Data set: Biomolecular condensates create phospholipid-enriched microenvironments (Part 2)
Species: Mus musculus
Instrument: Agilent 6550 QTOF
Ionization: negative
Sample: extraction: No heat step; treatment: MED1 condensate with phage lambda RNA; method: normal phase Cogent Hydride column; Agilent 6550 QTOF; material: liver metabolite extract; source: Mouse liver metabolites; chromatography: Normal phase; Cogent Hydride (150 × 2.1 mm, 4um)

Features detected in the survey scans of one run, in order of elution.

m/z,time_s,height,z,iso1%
294.984,267,2.8e4,-,-
282.085,273,2.9e4,-,-
114.934,276,3.5e4,-,-
211.021,277,3.0e4,-,-
134.895,278,2.8e4,-,-
135.030,280,4.1e4,-,-
244.989,280,2.6e4,-,-
165.020,281,3.4e4,-,-
226.996,284,2.4e4,-,-
220.989,288,3.2e4,-,-
195.906,289,4.0e4,-,-
283.264,289,3.2e4,-,-
255.233,291,3.9e4,-,-
293.892,291,3.0e4,-,-
192.991,291,2.6e4,-,-
252.997,293,2.5e4,-,-
468.991,294,2.5e4,-,-
88.004,298,2.6e4,-,-
143.083,304,3.2e4,-,-
289.281,306,3.3e4,-,-
616.105,307,2.9e4,-,-
154.950,322,2.8e4,-,-
123.545,323,3.6e4,-,-
333.038,327,4.4e4,-,-
194.994,329,2.9e4,-,-
573.128,334,3.4e4,-,-
168.988,367,3.2e4,-,-
306.040,381,3.3e4,-,-
458.120,385,3.4e4,-,-
305.045,390,3.2e4,-,-
289.526,393,3.6e4,-,-
1041.170,398,4.3e4,-,-
126.004,398,4.0e4,-,-
499.050,400,3.1e4,-,-
445.076,414,2.7e4,-,-
393.012,417,2.7e4,-,-
329.039,418,2.5e4,-,-
195.051,425,3.0e4,-,-
538.137,435,3.0e4,-,-
138.972,439,3.4e4,-,-
224.024,439,3.3e4,-,-
73.040,443,2.9e4,-,-
389.050,460,3.3e4,-,-
172.958,460,2.8e4,-,-
60.017,460,2.5e4,-,-
622.132,462,2.6e4,-,-
289.506,466,4.3e4,-,-
203.104,466,2.8e4,-,-
393.012,493,4.2e4,-,-
389.015,497,3.7e4,-,-
352.052,505,4.4e4,-,-
145.540,508,3.5e4,-,-
130.052,510,2.4e4,-,-
331.556,513,3.4e4,-,-
127.077,513,3.2e4,-,-
148.044,515,2.8e4,-,-
187.098,516,2.6e4,-,-
268.049,517,4.0e4,-,-
235.993,517,3.0e4,-,-
89.024,517,2.8e4,-,-
225.008,519,4.4e4,-,-
162.983,519,3.3e4,-,-
560.078,519,2.7e4,-,-
194.990,520,2.5e4,-,-
220.988,520,2.3e4,-,-
188.982,521,3.8e4,-,-
251.004,521,3.4e4,-,-
607.133,521,2.4e4,-,-
195.906,522,3.5e4,-,-
665.068,522,2.5e4,-,-
174.951,522,2.5e4,-,-
252.998,522,2.4e4,-,-
640.140,524,3.9e4,-,-
332.033,524,2.5e4,-,-
447.036,524,2.4e4,-,-
118.993,524,2.4e4,-,-
99.009,527,3.2e4,-,-
168.991,527,2.5e4,-,-
473.032,527,2.2e4,-,-
138.985,528,3.1e4,-,-
249.977,528,2.5e4,-,-
289.961,531,2.9e4,-,-
250.002,531,2.9e4,-,-
864.575,533,3.5e4,-,-
130.993,533,2.3e4,-,-
170.992,533,2.3e4,-,-
370.062,535,3.2e4,-,-
276.047,537,4.0e4,-,-
840.575,537,3.0e4,-,-
336.899,537,2.8e4,-,-
145.540,538,2.1e4,-,-
68.996,540,4.3e4,-,-
94.995,540,3.2e4,-,-
129.019,540,2.8e4,-,-
173.005,540,2.6e4,-,-
536.826,541,2.0e4,-,-
480.129,544,2.7e4,-,-
523.820,545,3.8e4,2,61
323.033,545,2.6e4,-,-
378.098,545,2.3e4,-,-
244.058,547,2.0e4,-,-
401.999,547,2.0e4,-,-
260.452,547,1.8e4,-,-
300.022,548,1.8e4,-,-
287.984,549,3.3e4,-,-
128.035,549,3.0e4,-,-
242.987,549,2.7e4,-,-
170.046,549,2.2e4,-,-
144.067,549,2.1e4,-,-
270.988,549,1.6e4,-,-
605.147,551,2.8e4,-,-
159.067,551,1.4e4,-,-
427.003,552,1.2e4,-,-
331.027,552,1.2e4,-,-
613.140,553,2.2e4,-,-
131.945,553,1.6e4,-,-
404.041,553,1.2e4,-,-
367.004,553,1.2e4,-,-
178.072,553,1.1e4,-,-
270.066,554,2.9e4,-,-
161.045,554,1.8e4,-,-
165.020,554,1.3e4,-,-
330.041,554,1.1e4,-,-
114.934,554,1.0e4,-,-
451.013,554,9.0e3,-,-
252.015,555,1.9e4,-,-
238.983,555,1.3e4,-,-
306.000,555,1.2e4,-,-
218.989,555,1.2e4,-,-
384.999,555,1.1e4,-,-
156.030,555,1.1e4,-,-
980.020,555,9.6e3,-,-
307.001,555,8.8e3,-,-
88.040,556,2.7e4,-,-
369.006,556,1.2e4,-,-
288.997,556,9.9e3,-,-
61.988,557,2.7e4,-,-
117.928,557,2.3e4,-,-
202.072,557,1.9e4,-,-
352.858,557,1.3e4,-,-
101.934,557,9.0e3,-,-
195.051,557,8.2e3,-,-
290.036,558,3.4e4,-,-
229.046,558,2.6e4,-,-
668.191,558,2.2e4,-,-
226.997,558,1.6e4,-,-
326.993,558,1.6e4,-,-
212.060,558,1.3e4,-,-
348.904,558,1.3e4,-,-
441.003,558,1.0e4,-,-
503.007,558,9.0e3,-,-
265.148,558,7.9e3,-,-
308.999,559,1.5e4,-,-
392.051,559,1.4e4,-,-
185.057,559,1.2e4,-,-
447.028,559,9.8e3,-,-
403.003,559,9.4e3,-,-
182.996,559,9.2e3,-,-
272.925,560,1.4e4,-,-
376.992,560,1.3e4,-,-
158.939,560,1.3e4,-,-
371.869,560,1.3e4,-,-
267.010,560,1.2e4,-,-
392.953,560,1.0e4,-,-
204.015,560,9.2e3,-,-
331.019,560,8.5e3,-,-
220.989,561,2.2e4,-,-
176.998,561,2.0e4,-,-
564.918,561,1.6e4,-,-
430.835,561,1.4e4,-,-
418.076,561,1.3e4,-,-
566.916,561,1.2e4,-,-
372.867,561,1.1e4,-,-
208.934,561,9.8e3,-,-
304.998,561,9.3e3,-,-
204.993,561,8.9e3,-,-
645.085,562,2.3e4,-,-
230.991,562,1.3e4,-,-
227.041,562,1.3e4,-,-
285.002,562,1.1e4,-,-
280.987,562,9.1e3,-,-
311.169,562,8.8e3,-,-
566.042,562,8.3e3,-,-
351.105,563,2.8e4,-,-
97.960,563,2.4e4,-,-
276.995,563,1.8e4,-,-
431.011,563,1.4e4,-,-
649.075,563,1.2e4,-,-
142.995,563,1.0e4,-,-
707.009,563,9.1e3,-,-
449.098,563,7.8e3,-,-
308.099,564,3.1e4,-,-
156.928,564,2.6e4,-,-
705.008,564,1.3e4,-,-
467.026,565,4.2e4,-,-
254.913,565,3.5e4,-,-
449.017,565,3.2e4,1,28
566.093,565,2.1e4,-,-
701.010,565,2.0e4,-,-
266.931,565,1.7e4,-,-
